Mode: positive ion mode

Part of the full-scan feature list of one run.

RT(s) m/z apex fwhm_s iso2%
906 137.964 1.5e1 12 -
906 224.995 1.1e1 9 -
906 547.472 1.1e1 4 -
906 302.979 2.6e1 7 -
906 540.542 2.3e1 7 -
906 637.638 1.7e1 4 -
907 578.560 2.9e1 14 -
907 543.192 2.7e1 9 -
907 618.581 2.6e1 5 -
907 110.017 2.4e1 14 -
907 186.983 5.6e1 21 -
907 165.992 4.6e1 27 -
907 146.979 2.2e1 3 -
907 182.192 1.9e1 3 -
907 525.513 1.7e1 5 -
907 678.671 1.4e1 5 -
908 145.957 5.3e1 14 -
908 534.496 3.7e1 5 -
908 113.969 2.2e1 4 -
908 103.960 1.4e1 4 -
908 178.995 1.2e1 10 -
908 514.540 1.2e1 4 -
908 896.427 8.1e0 4 -
908 467.277 3.4e1 9 -
908 604.563 3.3e1 9 -
908 575.513 1.4e1 5 -
908 589.534 1.4e1 4 -
908 136.022 9.1e0 7 -
909 543.206 3.1e1 9 -
909 576.552 2.8e1 5 -
909 449.264 2.6e1 3 -
909 574.530 2.3e1 10 -
909 861.471 1.3e1 4 -
909 147.958 1.0e1 6 -
909 187.978 1.0e1 10 -
909 706.701 6.1e0 4 -
909 338.343 2.8e1 7 -
909 101.964 1.6e1 6 -
909 282.282 1.0e1 6 -
909 673.631 9.1e0 5 -
910 524.512 3.4e1 9 -
910 532.479 2.0e1 5 -
910 484.477 1.7e1 5 -
910 424.373 1.1e1 6 -
910 183.964 9.1e0 5 -
910 239.239 8.1e0 8 -
910 114.015 3.0e1 21 -
910 592.583 3.0e1 7 -
910 594.587 2.9e1 6 -
910 551.530 1.6e1 7 -
910 712.640 1.4e1 4 -
910 468.289 8.1e0 5 -
911 512.513 3.0e1 5 -
911 650.658 2.6e1 7 -
911 628.572 1.9e1 7 -
911 586.530 1.8e1 4 -
911 245.882 4.7e1 9 -
911 622.614 4.1e1 6 -
911 552.542 3.9e1 8 -
911 100.959 2.6e1 27 -
911 533.496 1.2e1 5 -
911 671.621 1.1e1 6 -
912 604.584 3.3e1 3 -
912 546.500 2.2e1 7 -
912 158.980 2.1e1 6 -
912 167.991 1.8e1 3 -
912 466.423 1.6e1 8 -
912 710.625 1.1e1 3 -
912 619.454 8.6e0 5 -
912 215.887 7.1e0 4 -
912 101.010 3.8e1 33 -
912 508.481 3.2e1 6 -
912 520.480 2.5e1 7 -
912 589.552 1.4e1 3 -
912 692.686 1.2e1 3 -
913 522.497 4.2e1 16 -
913 580.575 3.5e1 4 -
913 482.464 2.0e1 5 -
913 494.792 1.9e1 2 -
913 223.991 4.5e1 9 -
913 146.981 2.4e1 5 -
913 113.518 1.8e1 14 -
913 521.468 1.4e1 6 -
913 109.522 8.3e0 9 -
913 458.815 8.1e0 5 -
914 101.073 5.0e1 9 -
914 608.608 3.4e1 11 -
914 114.018 2.8e1 5 -
914 568.571 2.6e1 7 -
914 600.548 2.5e1 11 -
914 156.991 2.4e1 11 -
914 551.522 2.2e1 4 -
914 313.892 1.6e1 4 -
914 567.571 1.4e1 5 -
914 539.194 1.4e1 7 -
914 657.601 1.2e1 4 -
914 144.983 5.6e1 25 -
914 606.580 3.8e1 5 -
914 548.506 3.4e1 6 -
914 563.525 1.9e1 4 -
914 704.677 1.4e1 4 -
914 304.898 8.4e0 3 -
914 172.985 7.1e0 5 -
915 604.563 3.0e1 6 -
915 574.523 2.5e1 4 -
915 593.584 1.8e1 4 -
915 369.299 1.7e1 5 -
915 113.963 1.6e1 8 -
915 617.587 1.1e1 4 -
915 634.620 3.5e1 5 -
915 592.566 3.5e1 6 -
915 580.583 3.5e1 6 -
915 630.599 2.7e1 6 -
915 603.544 2.4e1 3 -
915 471.318 1.0e1 4 -
916 538.522 4.2e1 6 -
916 496.483 3.3e1 6 -
916 520.492 2.6e1 5 -
916 532.483 2.5e1 7 -
916 498.498 2.4e1 4 -
916 494.473 2.4e1 3 -
916 380.333 1.6e1 4 -
916 687.649 1.1e1 4 -
916 453.779 3.7e1 9 -
916 620.605 3.6e1 8 -
916 534.501 3.0e1 5 -
916 509.482 2.0e1 7 -
916 103.958 1.7e1 9 -
916 302.972 1.7e1 5 -
916 137.964 1.5e1 8 -
917 101.508 4.1e1 25 -
917 512.511 3.5e1 6 -
917 138.976 3.2e1 7 -
917 618.594 3.1e1 13 -
917 539.533 1.9e1 5 -
917 530.465 1.4e1 6 -
917 560.521 3.0e1 8 -
917 146.985 2.9e1 11 -
917 607.585 2.1e1 12 -
917 468.447 1.6e1 5 -
917 185.987 1.4e1 7 -
918 223.989 5.3e1 13 -
918 338.341 3.4e1 6 -
918 508.279 2.8e1 9 -
918 565.551 2.6e1 5 -
918 610.630 2.2e1 6 -
918 136.025 1.3e1 9 -
918 258.901 1.0e1 4 -
918 284.912 4.9e1 19 -
918 538.533 3.4e1 10 -
918 286.905 2.3e1 8 -
918 605.573 1.9e1 4 -
918 484.383 1.6e1 3 -
918 466.431 1.5e1 4 -
918 527.521 1.4e1 4 -
918 681.694 1.3e1 5 -
919 672.639 2.0e1 3 -
919 702.673 1.3e1 8 -
919 178.991 1.1e1 4 -
919 583.606 1.6e1 3 -
919 665.707 1.0e1 4 -
919 110.934 5.9e0 4 -
920 590.559 4.1e1 9 -
920 632.596 3.0e1 10 -
920 650.653 2.9e1 3 -
920 604.569 4.2e1 6 -
920 256.916 2.1e1 5 -
920 621.604 2.0e1 4 -
920 553.555 1.8e1 3 -
920 401.286 1.6e1 6 -
920 673.646 1.5e1 4 -
921 626.577 1.8e1 4 -
921 125.975 1.3e1 19 -
921 245.881 4.6e1 5 -
921 138.980 3.3e1 7 -
921 537.516 2.6e1 6 -
921 520.485 2.6e1 3 -
921 656.611 1.9e1 8 -
922 638.648 3.0e1 4 -
922 549.513 2.4e1 4 -
922 688.667 1.7e1 4 -
922 631.594 1.6e1 3 -
922 113.521 1.3e1 9 -
922 522.491 5.3e1 3 -
922 622.619 4.4e1 7 -
922 481.308 1.9e1 4 -
922 547.500 1.7e1 11 -
922 613.557 1.3e1 5 -
922 113.960 1.1e1 5 -
922 640.667 9.1e0 5 -
923 562.529 4.9e1 18 -
923 661.622 2.5e1 4 -
923 660.645 2.1e1 6 -
923 102.130 1.1e1 7 -
923 554.552 4.3e1 4 -
923 534.502 3.9e1 8 -
923 646.613 3.0e1 4 -
923 546.493 2.8e1 4 -
923 634.619 2.8e1 5 -
923 149.027 9.7e0 7 -
923 187.982 8.1e0 4 -
924 510.499 4.2e1 7 -
924 632.614 3.0e1 2 -
924 601.525 1.9e1 4 -
924 105.957 1.0e1 4 -
924 594.585 4.2e1 8 -
924 284.915 3.9e1 3 -
924 525.514 2.1e1 3 -
924 244.884 2.0e1 5 -
924 653.680 1.3e1 3 -
924 652.565 1.2e1 5 -
924 559.494 9.0e0 4 -
925 145.957 4.4e1 19 -
925 620.608 3.8e1 4 -
925 588.548 3.4e1 4 -
925 577.537 2.8e1 5 -
925 648.635 4.4e1 12 -
925 112.086 1.8e1 10 -
925 514.535 1.5e1 8 -
925 527.531 1.4e1 9 -
926 624.625 3.2e1 3 -
926 607.592 2.3e1 5 -
926 494.802 1.9e1 3 -
926 103.954 1.7e1 10 -
926 590.569 4.5e1 5 -
926 548.514 4.3e1 25 -
926 652.667 2.1e1 6 -
926 509.485 1.7e1 2 -
926 569.570 1.4e1 5 -
926 856.503 1.4e1 6 -
926 137.967 1.1e1 4 -
926 207.018 1.0e1 8 -
927 498.504 2.8e1 7 -
927 593.577 1.9e1 4 -
927 456.444 8.3e0 4 -
927 536.513 5.0e1 11 -
927 146.982 2.9e1 5 -
927 619.586 2.8e1 3 -
927 664.658 2.4e1 6 -
927 484.471 2.3e1 4 -
927 631.597 1.7e1 3 -
927 718.697 1.4e1 3 -
927 702.662 1.3e1 4 -
928 546.493 3.0e1 6 -
928 520.491 2.7e1 3 -
928 385.275 1.3e1 4 -
929 101.508 3.5e1 21 -
929 633.600 2.1e1 3 -
929 617.569 2.0e1 7 -
929 577.548 1.9e1 4 -
929 675.636 1.4e1 7 -
929 466.415 1.3e1 2 -
929 483.475 1.2e1 3 -
929 245.882 4.1e1 6 -
930 620.599 4.9e1 7 -
930 568.582 4.3e1 4 -
930 588.536 4.0e1 5 -
930 223.992 3.4e1 11 -
930 632.617 3.2e1 5 -
930 574.521 3.1e1 4 -
930 593.566 3.0e1 4 -
930 586.522 2.7e1 6 -
930 506.465 2.5e1 7 -
930 114.015 2.2e1 15 -
930 673.646 1.6e1 2 -
930 313.906 1.5e1 9 -
930 186.983 4.6e1 4 -
930 594.575 4.4e1 2 -
930 540.548 4.3e1 4 -
930 338.344 3.3e1 3 -
930 182.190 2.8e1 6 -
930 611.617 1.8e1 3 -
930 587.534 1.5e1 7 -
930 454.431 1.0e1 5 -
931 646.608 3.1e1 4 -
931 357.262 2.0e1 4 -
931 170.097 1.1e1 6 -
931 660.631 3.6e1 5 -
931 146.985 2.9e1 6 -
931 494.471 2.6e1 5 -
931 718.710 2.0e1 5 -
931 612.641 2.0e1 6 -
931 110.017 1.7e1 4 -
931 102.508 1.1e1 12 -
932 624.630 4.1e1 4 -
932 648.644 3.3e1 5 -
932 520.483 3.3e1 6 -
932 553.552 3.1e1 5 -
932 642.588 3.0e1 7 -
932 535.493 2.7e1 7 -
932 658.627 2.6e1 13 -
932 647.621 2.3e1 6 -
932 674.659 2.1e1 3 -
932 688.670 1.8e1 3 -
932 716.698 1.7e1 4 -
932 182.963 5.7e1 11 -
932 592.570 4.6e1 17 -
932 579.558 3.6e1 12 -
932 165.991 3.4e1 4 -
932 605.569 2.9e1 10 -
932 567.555 2.7e1 7 -
932 652.671 2.6e1 4 -
933 510.486 5.4e1 4 -
933 634.618 4.2e1 8 -
933 596.595 3.7e1 6 -
933 614.559 3.1e1 3 -
933 532.475 2.5e1 4 -
933 466.427 1.7e1 6 -
933 603.569 1.7e1 3 -
933 149.020 1.1e1 6 -
933 618.596 4.4e1 3 -
933 546.506 3.3e1 3 -
933 511.500 2.4e1 3 -
933 523.498 2.0e1 5 -
933 100.958 1.8e1 6 -
934 540.544 5.6e1 5 -
934 524.504 4.6e1 3 -
934 616.573 3.5e1 7 -
934 567.569 3.3e1 7 -
934 672.623 3.1e1 4 -
934 589.533 2.8e1 8 -
934 525.505 2.7e1 7 -
934 441.310 1.7e1 3 -
934 244.893 1.3e1 4 -
934 186.979 4.4e1 6 -
934 620.592 4.1e1 3 -
934 632.608 3.7e1 9 -
934 565.548 3.0e1 17 -
934 551.528 2.8e1 7 -
934 484.477 1.9e1 4 -
934 663.652 1.7e1 3 -
934 528.545 1.7e1 4 -
935 560.523 3.7e1 9 -
935 602.555 3.6e1 26 -
935 498.497 2.8e1 4 -
935 640.569 2.1e1 6 -
935 445.320 1.5e1 5 -
935 486.495 1.5e1 6 -
935 401.282 1.4e1 5 -
935 548.513 4.1e1 6 -
935 508.483 3.8e1 14 -
936 534.508 3.7e1 5 -
936 704.704 1.7e1 5 -
936 244.887 1.4e1 4 -
936 526.531 3.7e1 9 -
936 611.606 2.2e1 4 -
936 649.640 2.1e1 4 -
936 250.175 1.1e1 3 -
937 616.577 3.9e1 4 -
937 522.495 3.6e1 5 -
937 482.465 2.7e1 4 -
937 676.672 2.6e1 7 -
937 702.668 1.7e1 5 -
937 641.583 1.4e1 3 -
937 505.460 8.1e0 4 -
938 568.573 5.3e1 8 -
938 662.637 3.4e1 5 -
938 511.500 2.6e1 3 -
938 601.544 2.1e1 8 -
938 655.588 1.2e1 4 -
938 620.610 4.8e1 4 -
938 624.622 4.5e1 7 -
938 581.578 3.7e1 6 -
938 672.628 3.5e1 3 -
938 542.556 2.7e1 5 -
938 570.588 2.7e1 7 -
938 597.588 2.0e1 4 -
938 156.989 1.4e1 8 -
939 407.329 5.5e1 3 -
939 524.517 5.5e1 6 -
939 566.565 5.2e1 3 -
939 537.517 3.0e1 11 -
939 101.505 2.5e1 6 -
939 856.536 1.9e1 8 -
939 401.287 1.7e1 3 -
939 100.960 1.4e1 13 -
939 634.619 4.4e1 6 -
939 577.548 3.0e1 6 -
939 546.503 2.5e1 4 -
939 523.490 2.2e1 9 -
939 612.530 2.0e1 6 -
939 669.614 1.7e1 3 -
939 341.268 1.4e1 6 -
940 606.589 5.1e1 12 -
940 596.606 3.7e1 5 -
940 637.641 2.4e1 6 -
940 560.502 3.5e1 7 -
941 284.916 3.3e1 11 -
941 614.562 3.2e1 4 -
941 518.461 2.2e1 6 -
941 540.541 5.6e1 10 -
941 616.566 5.2e1 8 -
941 522.499 4.6e1 3 -
941 648.638 4.5e1 7 -
941 567.559 3.4e1 6 -
941 453.795 2.7e1 3 -
941 535.499 2.7e1 16 -
941 645.610 2.2e1 9 -
941 557.460 1.3e1 5 -
941 742.691 1.0e1 3 -
